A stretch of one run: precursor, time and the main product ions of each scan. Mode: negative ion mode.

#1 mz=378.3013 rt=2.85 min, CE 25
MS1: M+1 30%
strong (>30%): 116.0707 378.3013
weak (<5%): 99.9245 334.3107

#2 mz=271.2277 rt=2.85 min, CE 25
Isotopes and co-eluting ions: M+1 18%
strong (>30%): 271.2277
medium (5-30%): 225.2218

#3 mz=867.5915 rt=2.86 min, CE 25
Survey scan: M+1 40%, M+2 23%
strong (>30%): 283.2641 480.3094
medium (5-30%): 196.0381
weak (<5%): 277.1231 283.3011 301.2277

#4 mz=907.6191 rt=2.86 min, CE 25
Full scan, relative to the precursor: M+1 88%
strong (>30%): 283.2642 480.3095
medium (5-30%): 196.0375 301.2338
weak (<5%): 214.0498 283.2281 301.1914 480.2281 480.3906 579.2319 861.4567

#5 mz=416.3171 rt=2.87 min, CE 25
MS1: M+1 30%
strong (>30%): 130.0864 416.3172
weak (<5%): 128.1073

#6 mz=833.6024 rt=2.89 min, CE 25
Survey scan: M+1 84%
strong (>30%): 283.2649 480.3098
medium (5-30%): 196.0372 295.2286
weak (<5%): 124.9188

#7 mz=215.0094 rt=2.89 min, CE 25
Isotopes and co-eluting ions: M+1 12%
strong (>30%): 215.0092
weak (<5%): 214.9608 214.9705 215.0485 215.0582 215.1282

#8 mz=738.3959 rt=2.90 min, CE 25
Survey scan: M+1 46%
strong (>30%): 99.9247 115.9198 410.1553 738.3941
medium (5-30%): 116.9276 141.9356 221.9985 226.7668 278.2041 301.2317 374.1356 375.1413 392.1453 406.1248 407.1325 411.1643 424.1346 425.1429

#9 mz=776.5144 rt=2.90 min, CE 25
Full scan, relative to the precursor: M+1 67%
strong (>30%): 776.5137
weak (<5%): 194.1236 194.1448 301.2242 496.2768 736.1592

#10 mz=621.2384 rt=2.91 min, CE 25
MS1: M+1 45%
strong (>30%): 529.2264
medium (5-30%): 280.9762 308.9713 473.2015 499.2166 501.1918 575.2413
weak (<5%): 168.0580 234.9336 252.9446 301.2131 457.1997 534.1942 593.2410 621.2355

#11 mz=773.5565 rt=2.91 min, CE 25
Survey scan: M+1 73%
strong (>30%): 386.2734
medium (5-30%): 148.0426
weak (<5%): 231.0434 301.2021 338.2698 386.2159 480.3087 665.1754

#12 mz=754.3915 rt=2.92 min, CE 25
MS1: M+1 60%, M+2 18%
strong (>30%): 99.9247 115.9197 427.1581
medium (5-30%): 116.9275 409.1474 423.1270
weak (<5%): 100.9328 142.9432 220.9902 239.0023 252.0089 441.1381

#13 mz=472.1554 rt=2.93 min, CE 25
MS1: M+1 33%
strong (>30%): 99.9246 115.9197 144.9227 427.1586
medium (5-30%): 90.8756 116.9273 161.8928 228.8174 301.2366

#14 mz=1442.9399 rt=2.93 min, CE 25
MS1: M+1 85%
strong (>30%): 283.2641 480.3098
weak (<5%): 196.0369

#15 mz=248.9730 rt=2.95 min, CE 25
strong (>30%): 248.9731
weak (<5%): 249.0346 249.1497 249.1857

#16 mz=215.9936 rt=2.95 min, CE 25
strong (>30%): 215.9934
weak (<5%): 144.0086

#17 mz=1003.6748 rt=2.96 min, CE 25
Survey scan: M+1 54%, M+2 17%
strong (>30%): 283.2641 480.3094
medium (5-30%): 196.0374

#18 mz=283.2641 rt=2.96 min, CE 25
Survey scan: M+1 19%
strong (>30%): 283.2646
weak (<5%): 283.1906

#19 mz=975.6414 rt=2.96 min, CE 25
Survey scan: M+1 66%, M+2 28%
strong (>30%): 283.2641 480.3095
medium (5-30%): 196.0370
weak (<5%): 227.2482 283.2283 301.2245 452.2793 480.2285 480.3889 494.3256

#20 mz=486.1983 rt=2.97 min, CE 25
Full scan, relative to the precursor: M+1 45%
strong (>30%): 115.9198 486.1988
medium (5-30%): 99.0076 99.9248 116.9278 230.9424 255.2332 421.1938 468.1902
weak (<5%): 100.9323 146.9209 147.0115 159.8926 262.9336 301.2373 390.0703 391.1841

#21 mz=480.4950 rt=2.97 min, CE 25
strong (>30%): 283.2641
medium (5-30%): 196.0375
weak (<5%): 214.0481

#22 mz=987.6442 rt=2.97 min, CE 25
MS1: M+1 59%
strong (>30%): 283.2643 309.2799 480.3096 506.3252
medium (5-30%): 196.0380
weak (<5%): 99.9825 128.8626 158.0536 280.0193 285.1847 301.2237 480.3891

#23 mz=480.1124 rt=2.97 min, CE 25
strong (>30%): 283.2641
medium (5-30%): 196.0375
weak (<5%): 214.0479

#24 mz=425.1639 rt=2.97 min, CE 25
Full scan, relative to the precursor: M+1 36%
strong (>30%): 97.9302 113.9252 114.9329 425.1641
medium (5-30%): 98.9380 150.1833 227.7527 237.0051 301.2326 393.1064 407.1511 421.1334
weak (<5%): 81.0564 381.3549

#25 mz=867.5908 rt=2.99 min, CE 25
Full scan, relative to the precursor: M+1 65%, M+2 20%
strong (>30%): 283.2641 480.3094
medium (5-30%): 196.0376
weak (<5%): 214.0482 227.1607 301.2109 480.2298 480.3891

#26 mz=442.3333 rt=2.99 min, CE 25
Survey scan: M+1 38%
strong (>30%): 130.0864 442.3363
medium (5-30%): 301.2301
weak (<5%): 180.0665 256.8461 281.1099

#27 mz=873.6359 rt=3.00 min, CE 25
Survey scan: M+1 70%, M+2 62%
strong (>30%): 283.2643 480.3103
medium (5-30%): 127.9949 196.0376
weak (<5%): 214.0485 303.2327 534.6183

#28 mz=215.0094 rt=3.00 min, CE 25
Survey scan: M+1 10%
strong (>30%): 215.0093
weak (<5%): 214.9600 215.0482 215.0576 215.1282

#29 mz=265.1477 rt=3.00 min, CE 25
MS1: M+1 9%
strong (>30%): 265.1477
medium (5-30%): 96.9591

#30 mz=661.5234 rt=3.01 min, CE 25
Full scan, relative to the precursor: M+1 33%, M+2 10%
strong (>30%): 281.2484 661.5233
weak (<5%): 282.2520

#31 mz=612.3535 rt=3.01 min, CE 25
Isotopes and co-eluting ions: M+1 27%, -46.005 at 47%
strong (>30%): 283.2648 480.3094 612.3519
medium (5-30%): 152.9950 196.0377 268.0583 327.2328 522.3183 552.3150
weak (<5%): 480.2282 566.2618

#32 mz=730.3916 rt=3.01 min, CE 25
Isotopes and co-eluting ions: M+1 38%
strong (>30%): 99.9247 115.9196 403.1584 427.1587
medium (5-30%): 100.9327 116.9275 253.0171 292.0434 301.2223 385.1464 399.1270 409.1478 417.1394
weak (<5%): 110.9297 239.0022 266.0265 423.1299

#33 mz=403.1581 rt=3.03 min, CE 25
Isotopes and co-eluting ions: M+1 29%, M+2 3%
strong (>30%): 99.9247 115.9197 116.9275 403.1582
medium (5-30%): 100.9327 253.0169 266.0249 292.0409 385.1484 399.1267
weak (<5%): 127.9561 142.9436 212.9858 233.9990 235.0068 242.9960 252.0095 359.1713

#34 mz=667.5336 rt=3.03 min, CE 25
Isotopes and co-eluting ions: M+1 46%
strong (>30%): 255.2328 667.5338
weak (<5%): 256.2361

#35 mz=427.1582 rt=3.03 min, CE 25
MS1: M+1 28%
strong (>30%): 99.9248 115.9197 116.9276 427.1582
medium (5-30%): 100.9325 113.9251 164.0709 165.0747 239.0011 255.2327 409.1486 423.1280
weak (<5%): 142.9435 147.0444 196.9912 220.9909 227.2196 252.0089

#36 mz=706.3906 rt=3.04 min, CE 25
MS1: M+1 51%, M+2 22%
strong (>30%): 403.1582
medium (5-30%): 99.9247 115.9197 116.9276 253.0171 385.1483 399.1264 417.1376
weak (<5%): 100.9324 235.0063 266.0244 292.0410

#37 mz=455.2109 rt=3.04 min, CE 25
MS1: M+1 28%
strong (>30%): 115.9197 116.9275 172.9541
medium (5-30%): 99.9246 100.9247 100.9325 117.9353 118.9356
weak (<5%): 154.9433 171.9462 281.2484 301.2092 301.2448 381.1748 387.2768 397.1690 411.3288

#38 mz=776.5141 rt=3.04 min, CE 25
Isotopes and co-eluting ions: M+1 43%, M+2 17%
strong (>30%): 776.5142
weak (<5%): 194.1220 496.2764

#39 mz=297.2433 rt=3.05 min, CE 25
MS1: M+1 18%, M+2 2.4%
strong (>30%): 297.2434
medium (5-30%): 251.2379

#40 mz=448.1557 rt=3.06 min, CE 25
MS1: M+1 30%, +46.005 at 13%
strong (>30%): 99.9247 115.9198 144.9229 403.1586
medium (5-30%): 100.9323 116.9273 404.1763 412.2881
weak (<5%): 120.9948 148.0419 168.8177 347.0233 358.1687 417.1403 437.8681

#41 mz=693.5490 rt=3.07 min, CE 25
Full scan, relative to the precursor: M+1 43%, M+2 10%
strong (>30%): 281.2484
medium (5-30%): 255.2327 693.5495
weak (<5%): 282.2518

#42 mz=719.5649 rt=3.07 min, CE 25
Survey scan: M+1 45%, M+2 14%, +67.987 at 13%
strong (>30%): 281.2484
medium (5-30%): 719.5656
weak (<5%): 282.2519

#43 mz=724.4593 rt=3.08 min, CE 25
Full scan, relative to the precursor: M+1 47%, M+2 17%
strong (>30%): 724.4589
medium (5-30%): 99.9247 157.9667 255.2327 283.2637 480.3104 651.4299
weak (<5%): 115.9195 116.9274 211.9765 355.1569 358.1797 384.1997 396.1963 412.1931 414.2090 438.2117 468.2176

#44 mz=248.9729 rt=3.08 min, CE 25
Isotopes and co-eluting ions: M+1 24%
strong (>30%): 248.9729
weak (<5%): 112.9844

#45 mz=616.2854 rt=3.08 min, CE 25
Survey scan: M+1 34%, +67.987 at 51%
strong (>30%): 283.2641 480.3097 548.2887
medium (5-30%): 196.0371
weak (<5%): 112.9846 264.0118 301.2108 310.0172 480.3900 502.2818

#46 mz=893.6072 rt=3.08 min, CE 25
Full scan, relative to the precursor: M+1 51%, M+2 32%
strong (>30%): 283.2642 480.3094
medium (5-30%): 196.0376
weak (<5%): 480.2282 480.3889

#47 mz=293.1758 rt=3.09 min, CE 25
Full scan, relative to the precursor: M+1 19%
strong (>30%): 221.1543 236.1050 293.1785
medium (5-30%): 193.1594 220.1467
weak (<5%): 96.9589 236.0768 236.1329 249.1857

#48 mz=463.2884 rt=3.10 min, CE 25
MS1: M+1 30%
strong (>30%): 463.2887
weak (<5%): 96.9590 148.0430 160.8918 283.2632 301.2245 415.3039

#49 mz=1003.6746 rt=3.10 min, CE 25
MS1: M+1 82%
strong (>30%): 283.2641 480.3097
medium (5-30%): 196.0375
weak (<5%): 283.2279 303.2325 412.1928 413.1948 985.5770

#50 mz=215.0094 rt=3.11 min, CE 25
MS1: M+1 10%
strong (>30%): 215.0094
weak (<5%): 214.9599 215.1270

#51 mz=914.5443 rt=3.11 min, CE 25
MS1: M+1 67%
strong (>30%): 914.5444
medium (5-30%): 488.3271 506.3385
weak (<5%): 99.0190 147.0445 164.0712 220.1094 259.1451 277.1555 301.2001 301.2356 359.2714 363.2074 424.2250 571.2925 628.3058 653.4041 870.5541

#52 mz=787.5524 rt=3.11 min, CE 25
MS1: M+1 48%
strong (>30%): 281.2484
medium (5-30%): 719.5647
weak (<5%): 282.2522

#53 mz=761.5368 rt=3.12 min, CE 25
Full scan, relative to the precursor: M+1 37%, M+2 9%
strong (>30%): 281.2484 693.5491
medium (5-30%): 255.2328 761.5280
weak (<5%): 282.2528

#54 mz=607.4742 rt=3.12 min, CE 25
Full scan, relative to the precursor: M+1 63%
strong (>30%): 111.0191 303.2326
medium (5-30%): 162.9330 281.2475 301.2321 414.2875 448.2874 480.3059 607.4656

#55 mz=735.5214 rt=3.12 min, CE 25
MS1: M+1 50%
strong (>30%): 255.2327 667.5336
weak (<5%): 227.2040 256.2363 301.2241 429.3036

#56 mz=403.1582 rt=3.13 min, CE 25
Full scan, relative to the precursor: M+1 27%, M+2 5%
strong (>30%): 99.9247 115.9197 116.9275 403.1582
medium (5-30%): 100.9327 253.0172 266.0248 385.1485 399.1268
weak (<5%): 127.9566 142.9434 212.9851 226.9063 233.9984 235.0063 252.0090 292.0415 359.1680

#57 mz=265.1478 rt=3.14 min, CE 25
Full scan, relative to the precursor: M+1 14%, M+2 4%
strong (>30%): 265.1477
medium (5-30%): 96.9590

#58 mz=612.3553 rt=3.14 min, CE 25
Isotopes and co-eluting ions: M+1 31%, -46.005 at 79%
strong (>30%): 283.2659 327.2328 480.3091 612.3519
medium (5-30%): 152.9948 196.0373 268.0602 301.2248 522.3205 552.3115
weak (<5%): 110.9410 170.8208 242.0783 257.9135 265.8713 281.2480 555.4694 566.2620

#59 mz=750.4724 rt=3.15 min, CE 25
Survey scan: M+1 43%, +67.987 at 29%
strong (>30%): 750.4813
medium (5-30%): 99.9247 255.2329 281.2485 677.4467
weak (<5%): 115.9201 116.9274 157.9670 211.9771 301.2104 358.1805 384.1982 396.1962 412.1927 414.2115 422.2133 438.2058 494.2400

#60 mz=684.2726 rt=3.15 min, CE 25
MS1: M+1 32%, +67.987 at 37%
strong (>30%): 283.2642 480.3095
medium (5-30%): 112.9848 196.0376 548.2936
weak (<5%): 264.0253 351.2489 480.3905 616.2715 617.1849

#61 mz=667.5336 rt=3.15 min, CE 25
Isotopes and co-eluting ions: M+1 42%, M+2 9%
strong (>30%): 255.2327 667.5334
weak (<5%): 256.2359

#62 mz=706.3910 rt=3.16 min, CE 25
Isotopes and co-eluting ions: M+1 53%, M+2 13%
strong (>30%): 403.1581
medium (5-30%): 99.9247 115.9197 116.9274 253.0164 385.1482 399.1261 417.1370
weak (<5%): 100.9324 266.0250 292.0416

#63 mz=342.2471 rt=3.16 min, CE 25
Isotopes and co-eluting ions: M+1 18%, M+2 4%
strong (>30%): 312.2547
medium (5-30%): 104.0340 116.8428 124.9845 142.9533 233.9680 266.2493 280.2652 294.2447 301.2147 327.9272

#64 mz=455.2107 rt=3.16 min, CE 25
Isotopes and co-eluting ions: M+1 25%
strong (>30%): 115.9197 172.9541
medium (5-30%): 99.9247 100.9324 116.9276 117.9354
weak (<5%): 100.9248 118.9351 281.2478 381.1732 397.1664

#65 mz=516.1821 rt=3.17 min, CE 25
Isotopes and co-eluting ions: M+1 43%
strong (>30%): 99.9249 115.9193 116.9276 144.9228 175.9408 315.0186 367.0507 435.1129 503.1724 516.1844
medium (5-30%): 160.8914 161.8929 346.1779 393.0666 404.1758 424.1657 459.1832 488.1957

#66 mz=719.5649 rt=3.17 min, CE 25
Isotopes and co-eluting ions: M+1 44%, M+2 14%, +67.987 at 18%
strong (>30%): 281.2484
medium (5-30%): 719.5651
weak (<5%): 282.2518

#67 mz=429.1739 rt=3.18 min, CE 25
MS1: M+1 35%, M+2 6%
strong (>30%): 99.9247 115.9197 116.9275 429.1736
medium (5-30%): 100.9325 172.9546 281.0485 294.0566 425.1427
weak (<5%): 271.0279 280.0400 320.0724 321.0801 334.0875 360.1032 407.1314 411.1649 423.1261

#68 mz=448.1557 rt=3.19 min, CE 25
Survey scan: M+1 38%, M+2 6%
strong (>30%): 99.9247 115.9196 118.8990 144.9228 403.1582
medium (5-30%): 100.9325 116.9278 120.0604 143.1440 197.2211 358.1709 385.1494 404.1773 412.2871

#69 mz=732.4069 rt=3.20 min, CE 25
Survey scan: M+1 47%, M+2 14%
strong (>30%): 99.9247 403.1578 429.1740
medium (5-30%): 115.9197 116.9274 253.0172 301.2272 385.1459 411.1692 417.1371 425.1437 443.1543 550.2734
weak (<5%): 110.9401 164.8746 266.0235

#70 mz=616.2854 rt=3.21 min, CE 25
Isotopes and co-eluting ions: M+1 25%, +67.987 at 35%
strong (>30%): 283.2640 480.3094
medium (5-30%): 196.0371 548.2913
weak (<5%): 112.9844 480.2285 502.2828

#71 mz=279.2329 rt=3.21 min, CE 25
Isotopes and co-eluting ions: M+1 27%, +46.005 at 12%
strong (>30%): 279.2327
weak (<5%): 279.1239 279.1609

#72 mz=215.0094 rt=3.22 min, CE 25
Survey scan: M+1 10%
strong (>30%): 215.0092
weak (<5%): 214.9607 214.9702 215.0483 215.0575 215.1273

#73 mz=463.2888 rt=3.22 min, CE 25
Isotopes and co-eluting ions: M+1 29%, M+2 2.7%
strong (>30%): 463.2885
medium (5-30%): 96.9590

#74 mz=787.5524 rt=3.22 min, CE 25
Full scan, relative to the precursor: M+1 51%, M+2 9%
strong (>30%): 281.2483 719.5646
weak (<5%): 79.9508 282.2512 787.5489

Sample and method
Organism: Mus musculus
Instrument: Thermo Q Exactive Plus Orbitrap
Method: negative mode, reversed phase C18
Material: liver
Treatment: 24 h fasting, no NAC
Genotype: wild type
Sample: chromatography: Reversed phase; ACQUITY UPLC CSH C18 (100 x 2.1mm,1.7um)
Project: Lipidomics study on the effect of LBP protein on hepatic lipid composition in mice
